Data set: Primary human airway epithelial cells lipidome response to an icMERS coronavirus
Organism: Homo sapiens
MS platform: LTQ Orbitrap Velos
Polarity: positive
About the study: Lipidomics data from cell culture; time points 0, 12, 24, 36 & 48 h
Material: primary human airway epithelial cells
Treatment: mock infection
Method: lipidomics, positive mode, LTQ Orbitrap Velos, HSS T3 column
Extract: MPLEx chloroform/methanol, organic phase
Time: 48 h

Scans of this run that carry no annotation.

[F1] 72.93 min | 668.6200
649.7284|999
614.1362|473
551.9517|434
501.0370|473
318.2639|485
314.0628|423
295.3697|529
210.8590|396
198.1932|401

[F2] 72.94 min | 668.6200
651.7484|396
650.7327|999
649.9144|598
623.2176|83
610.8821|161
608.6540|139
580.6172|97
523.3274|158
521.6260|82
370.4189|675
369.4081|519
354.4285|89
353.4313|203
283.3412|79

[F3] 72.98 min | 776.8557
759.9258|999
759.2273|282
758.3118|95
733.7449|41

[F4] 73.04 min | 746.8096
746.8102|655
605.5465|57
368.3874|57
340.3563|101
184.0728|999

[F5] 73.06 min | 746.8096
729.8639|883
728.8671|999
716.9984|44
712.0284|117
710.8314|78
704.7990|63
703.4735|61
688.7657|65
687.7024|44
686.7424|133
605.6758|992
605.0626|95
547.4741|138
340.3668|383
326.3477|93
184.0218|283

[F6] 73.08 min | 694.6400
676.6710|129
662.6072|110
620.9047|109
476.1905|103
453.4618|103
357.3887|470
356.3879|999
342.2269|119
338.3784|207
325.1830|115
323.7092|107
300.3260|124
282.3140|266
232.7937|98

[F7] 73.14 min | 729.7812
712.8738|148
711.9283|999
710.8608|56
702.9506|401
673.9218|105
671.7374|69
669.7738|51
659.8314|63
656.0133|45
645.7955|52
631.8588|73
617.7179|56
603.6824|62
566.7308|60
561.7792|51
533.7449|66
477.5139|63
463.6597|48
391.4492|233
390.3270|213
365.4265|76
340.3815|65

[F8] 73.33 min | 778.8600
761.8989|999
761.0696|378
760.1849|99
743.7211|376
734.8414|136
301.3626|44

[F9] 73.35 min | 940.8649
924.0613|369
923.1246|529
922.0741|320
883.0394|171
882.1097|98
881.0024|95
880.1692|60
711.7207|60
685.7876|119
684.7527|329
683.6941|999
661.7330|57
658.7394|122
657.8027|563
656.6629|183
655.6960|980
629.7927|93
627.6740|135
602.7243|101
601.7109|90
574.6586|98
573.5916|223

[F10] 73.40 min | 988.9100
972.0502|472
971.1246|201
954.0646|44
717.7864|80
716.8286|70
715.8027|70
689.7424|893
688.7693|999
687.7957|345
686.8994|62
662.7493|52
661.7544|58
660.7601|66
633.7383|42
632.7108|63
605.6588|355
604.6686|579
603.6656|249
577.6371|45
576.6511|77

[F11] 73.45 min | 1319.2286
1302.7529|96
1301.5031|792
1284.1852|90
1273.5726|302
1257.5444|264
1187.0531|156
1135.0079|526
1119.4675|354
1009.3717|185
981.2592|489
760.7552|99
758.8500|390
736.7942|297
734.8482|337
729.6696|89
715.6506|109
708.8501|999
706.7493|117
680.8466|253
549.6945|135
546.8077|319
533.9197|231

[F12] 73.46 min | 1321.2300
1312.6766|344
1303.4978|453
1286.5962|153
1285.3833|301
1275.3024|324
1262.3177|158
1261.1860|235
1257.5581|204
1051.2941|217
1042.1411|179
762.9110|286
736.8861|888
734.8222|669
710.7017|228
709.6879|248
708.7837|901
694.7335|999
666.7014|702
646.7853|227
605.7140|165
603.6299|203
598.8921|179

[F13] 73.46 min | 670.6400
653.5934|168
652.6503|999
635.7237|232
634.5749|79
629.8275|64
612.4047|70
610.7334|99
594.6823|90
593.1210|59
553.7177|847
552.7469|147
540.7177|63
525.5929|70
521.6453|59
502.8117|62
496.5588|51
483.4675|54
482.4973|65
414.4308|147
397.4354|121
362.3190|60
303.3429|79

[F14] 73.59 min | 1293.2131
1276.2695|390
1275.5681|623
1264.1816|171
1245.4514|149
1233.4073|215
1224.1229|224
1216.6429|138
1154.0853|173
1110.0221|246
1096.1934|145
1083.9886|327
1081.9332|153
1041.9523|999
1039.9921|409
1004.1196|150
823.6166|228
799.9131|143
732.8810|158
708.8351|575
706.8281|526
681.5563|201
680.7113|397

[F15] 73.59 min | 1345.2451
1327.5896|999
1326.8392|650
1310.5112|540
1309.5198|948
1292.1212|377
1289.3776|906
1231.7495|528
1150.6226|803
976.9480|498
879.8993|347
785.0566|358
759.1207|401
734.7557|742
731.6283|861
706.8441|802
666.9213|449
660.8667|483
644.0498|425
619.5254|503
612.8035|441
551.2794|424
417.4367|426

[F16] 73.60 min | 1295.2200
1295.2308|999
1277.5027|58
1266.2863|36
1259.3319|22
1127.1774|32
1099.2510|41
1085.0033|22
1083.1462|64
1060.9386|35
1059.9761|22
1043.9340|159
1042.9219|306
1042.0044|107
1040.9893|91
736.7196|36
734.8514|63
710.6979|36
708.8307|300
694.6503|68
692.6685|50
682.3759|29
666.7192|54

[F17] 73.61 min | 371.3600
371.3572|999
268.9492|53
261.2475|35
195.0356|690
116.9677|252

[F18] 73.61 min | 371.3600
353.0807|453
329.0722|739
289.3243|709
288.3167|456
274.2974|399
260.2772|492
258.2486|482
245.2457|635
244.2501|999
235.2603|364
234.2888|363
231.2593|332
217.2043|435
216.2366|450
204.1943|555
194.9424|358
190.1925|387
176.1470|356
162.1619|498
161.1421|373
136.1311|395
135.0855|347

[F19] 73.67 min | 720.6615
632.6594|48
592.6359|90
576.6439|47
338.3753|52
260.9016|41
184.0727|999
95.0847|51

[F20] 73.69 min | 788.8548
788.8554|324
284.2936|47
185.0764|81
184.0728|999

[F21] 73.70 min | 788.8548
772.8324|46
771.9417|999
770.9960|606
770.3699|145
759.8485|118
754.0348|115
753.0870|68
730.8219|65
728.9299|55
603.6934|115
552.7489|110
520.4119|42
420.3941|42
368.4169|53
340.4131|78
284.3484|76
185.0697|58
184.0681|413

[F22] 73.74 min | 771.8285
754.8636|132
753.8959|999
745.0498|340
715.8433|90
701.8064|98
697.8757|55
687.9972|142
659.9093|64
645.8135|62
631.8536|56
630.6343|176
617.8418|84
603.6542|79
575.7488|72
561.7529|125
533.7390|86
519.6594|83
505.6571|65
477.5288|78
379.4530|55
323.3665|67
309.3518|56

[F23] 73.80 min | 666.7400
666.7394|999
648.7288|78
647.7253|206
357.3911|32
356.3881|27
354.3996|45
353.3966|297
352.3932|221
339.3808|13

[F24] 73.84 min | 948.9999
931.9282|187
931.1332|257
914.1637|76
895.9921|65
893.1235|44
884.1691|43
864.4327|50
703.8375|111
696.4307|44
691.8542|88
689.7617|133
677.7722|999
675.8260|418
663.7576|235
661.8004|62
649.7715|248
647.8093|63
577.6727|69
563.5752|112
551.7463|52
549.5422|193
535.6191|55

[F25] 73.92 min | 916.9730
900.0809|340
899.1202|136
882.0635|999
864.1483|140

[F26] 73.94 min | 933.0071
916.0748|999
915.1412|481
898.0909|648
897.1445|74
880.1863|184
661.7467|84
659.7635|255
651.7427|97
649.5509|72
633.7748|727
632.7480|181
631.7822|655
630.7181|63
625.7563|48
607.6411|122
606.6323|76
605.6858|357
604.7236|54
603.6606|106
579.6865|68
577.6877|184
549.6157|100

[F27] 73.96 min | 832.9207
816.7561|43
815.9902|999
815.0608|520
798.0021|82
788.9563|43
773.7408|55
580.4537|74
579.4084|52
577.9867|41
576.9984|48
354.9357|41

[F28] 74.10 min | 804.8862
804.8871|999
786.8764|39
356.3874|19
328.3561|23
300.3251|422
296.3303|101
282.3147|43
272.2941|36

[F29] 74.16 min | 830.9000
814.1140|999
812.9786|638
796.0630|108
795.1583|78
574.7358|78
562.8079|85
463.4223|120

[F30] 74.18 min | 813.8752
796.7604|77
795.9921|999
787.0426|78
757.8905|107
743.9519|163
729.8953|135
715.9377|115
701.8750|90
687.8531|81
673.9418|110
659.8964|89
645.8890|89
631.8344|122
603.7615|68
589.7145|104
575.5977|71
561.7578|70
547.6793|85
533.7969|79
463.6926|90
435.6670|68
184.1208|137

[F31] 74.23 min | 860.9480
844.0292|999
843.0469|438
604.6516|51

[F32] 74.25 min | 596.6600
358.3940|707
357.3909|999
356.3874|346

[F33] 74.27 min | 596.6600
358.4010|677
357.4285|999

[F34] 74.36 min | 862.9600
846.0280|999
845.1306|371
844.3741|117
774.9360|41
590.7960|46
577.7066|43
563.6913|79
356.3760|61

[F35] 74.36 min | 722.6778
703.7835|190
632.7060|999
606.2698|169
576.9758|165
513.1147|186
498.2406|162
440.0221|146
338.3745|196
291.2303|574
247.2052|437
185.8056|157
184.0720|311
177.1100|173
145.8362|191
133.0856|816
106.9024|203
94.0919|155
90.0251|206

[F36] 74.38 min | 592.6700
592.6738|999
468.5126|10
338.3775|8

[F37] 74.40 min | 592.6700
574.6423|282
468.6483|999

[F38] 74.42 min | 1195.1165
1179.2560|593
1178.3678|999
1164.4065|106
1160.4419|142
1137.1588|113
1136.0818|373
1122.1102|81
1098.1689|93
1085.5758|83
1066.2118|97
1025.5323|97
1023.1570|103
1011.3677|85
907.4890|110
850.8303|113
822.1953|129
795.0414|92
712.9462|105
669.0247|88
617.7003|86
537.5779|91
407.3428|158

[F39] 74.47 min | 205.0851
188.0361|448
187.1352|166
177.1445|121
164.1315|43
163.1661|819
162.1055|102
160.9804|68
149.0044|999
147.8189|104
135.8423|62
105.0808|339
104.0617|460
93.1022|53
91.0442|53

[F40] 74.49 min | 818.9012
802.0255|999
801.0018|560
773.0236|49
633.8186|76
590.7682|65
580.7872|40
562.7583|111
534.7245|55

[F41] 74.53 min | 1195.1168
1178.5098|453
1177.3212|999
1176.2980|84
1163.3914|84
1159.4634|221
1149.5309|76
1138.8416|78
1135.4744|162
1121.4030|112
1082.1691|59
1064.6918|79
1022.6282|61
1018.0665|74
1010.3729|157
1006.6941|67
942.9365|115
717.9459|77
711.5958|59
695.9099|66
644.3818|61
616.7804|82
505.5662|76

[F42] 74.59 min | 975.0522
958.1495|999
957.2990|435
956.3881|54
944.7921|42
940.1603|701
939.1787|60
922.1616|202
915.0710|46
789.4595|49
675.8049|55

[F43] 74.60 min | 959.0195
884.9838|885
659.5988|999
603.5370|570
538.5900|669
506.8018|292
395.1623|321
342.7925|319
282.9197|311
265.2527|499
260.0141|350
235.7351|318
216.0902|297
178.9381|364
135.1173|402
123.1161|828
111.1166|499
109.1012|700
106.9405|316
97.1016|548
95.0853|797

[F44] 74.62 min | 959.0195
942.1442|370
941.1765|126
924.1234|999
906.1527|136
659.7963|51

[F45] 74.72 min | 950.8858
934.0762|181
933.0569|382
932.0507|94
923.0408|47
834.2241|46
705.9386|156
691.8087|262
678.6403|45
677.7876|999
663.8669|258
651.7004|547
649.8201|140
565.7319|147
551.6661|203
537.5927|99

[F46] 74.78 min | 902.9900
886.0834|817
885.3867|368
884.3511|80
867.9456|58
647.7488|112
629.7042|74
605.6415|67
603.6372|999
601.7239|41
577.7002|65

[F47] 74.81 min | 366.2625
348.2176|336
268.3002|999
208.2178|302
192.7796|350
132.1371|367
127.1301|268
114.9740|306
109.1007|455
106.9004|354
95.0856|373

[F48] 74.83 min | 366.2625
349.2835|299
348.3053|999
331.8404|44
331.2139|42
330.2421|96
324.2645|55
323.2469|48
309.1497|80
308.3256|86
307.2837|53
306.3015|232
294.2776|98
279.1543|41
254.2359|120
151.1812|65

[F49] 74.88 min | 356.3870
340.1002|70
339.3408|999
321.3804|46
315.1345|60
314.3562|84
313.2231|45
311.3702|82
298.2825|163
297.2917|84
295.2663|50
269.0431|64
267.9149|50
227.1799|43
177.1816|169
176.1247|113
175.1558|103

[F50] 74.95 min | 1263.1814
1247.3812|999
1246.3777|227
1204.4473|88
1165.3545|66
1037.4066|44
1022.0820|49
1009.8387|57
735.9778|45
626.6921|53
478.7833|49
447.3556|52

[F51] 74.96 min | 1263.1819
1247.7365|47
1246.3467|999
1245.5494|240
1232.9729|83
1164.3654|73
1150.1692|52
1122.0591|41
1096.2266|67
1090.3762|63
1054.2285|58
1022.2705|50
1008.7616|73
917.9780|58
830.0264|50
737.9414|42
681.8004|56
613.6163|65
529.6470|43
477.5607|100
421.3687|60
395.4418|43

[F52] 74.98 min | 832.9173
816.9326|70
816.0083|820
815.0120|999
797.8961|83
773.6716|55
772.6454|98
618.8409|55
580.4954|107
465.4651|40
356.3921|329
355.1894|95
328.4037|147
300.3737|508
272.3305|156

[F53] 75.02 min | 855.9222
838.8633|215
838.0813|999
829.1212|319
820.1486|62
800.0730|155
796.1110|85
786.0784|84
781.9294|72
771.9047|209
729.9257|79
701.7542|59
687.9315|99
617.7479|72
603.9043|87
599.6331|73
575.6544|64
561.7616|93
559.7206|64
547.6897|69
519.4416|70
491.7217|62
463.5668|114

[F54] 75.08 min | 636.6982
618.8011|106
356.4258|999

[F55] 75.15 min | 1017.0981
1001.2988|103
1000.2206|627
999.1775|999
982.3588|292
974.4092|81
970.7185|94
964.3536|156
959.0469|106
957.8523|62
957.0057|123
937.3325|78
930.1223|64
861.9073|77
717.9460|102
710.5961|106
709.5924|87
689.8737|78
627.8258|77
622.7739|107
605.7877|64
423.4792|60
356.7681|75

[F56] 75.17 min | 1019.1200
1002.3016|236
1001.2356|999
984.4114|68
983.5031|101
974.9089|47
964.0443|73
963.0707|80
717.9227|56

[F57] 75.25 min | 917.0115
917.0170|999
752.7885|63
713.1626|61
684.6905|53
622.8816|65
584.2158|53
521.1492|60
459.4661|56
449.4279|71
422.2426|52
418.8832|57
395.8517|65
197.1139|51
181.9846|51
140.1423|65
125.8451|58
123.1167|88
111.1160|108
109.1012|89
106.8980|75
97.1012|121

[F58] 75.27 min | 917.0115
900.1484|999
899.2404|436
898.3445|94
882.1791|94
881.4105|60

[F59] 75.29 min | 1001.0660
985.1422|62
984.2584|368
983.0938|780
971.1368|41
966.2395|999
965.2262|53
956.0955|87
950.1317|53
948.2499|134
941.9706|61
931.2043|46
927.2526|162
701.8448|49
660.8514|56
603.8701|52

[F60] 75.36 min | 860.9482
860.9509|999
842.9395|44
356.3877|172
352.3915|34
338.3770|24
328.3560|16
300.3251|279
296.3300|66
282.3150|21

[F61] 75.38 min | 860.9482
844.0514|999
843.0847|442
801.0966|55
300.3494|219

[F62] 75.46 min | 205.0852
188.2311|116
187.0675|207
169.1648|82
164.0551|50
163.0768|901
162.1734|91
149.0723|999
148.1812|63
147.0332|201
146.1094|47
135.1664|199
130.1323|51
121.1248|107
105.1145|117
104.1158|328
95.1014|74

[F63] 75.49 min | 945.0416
928.0823|999
927.0022|256
909.8232|61
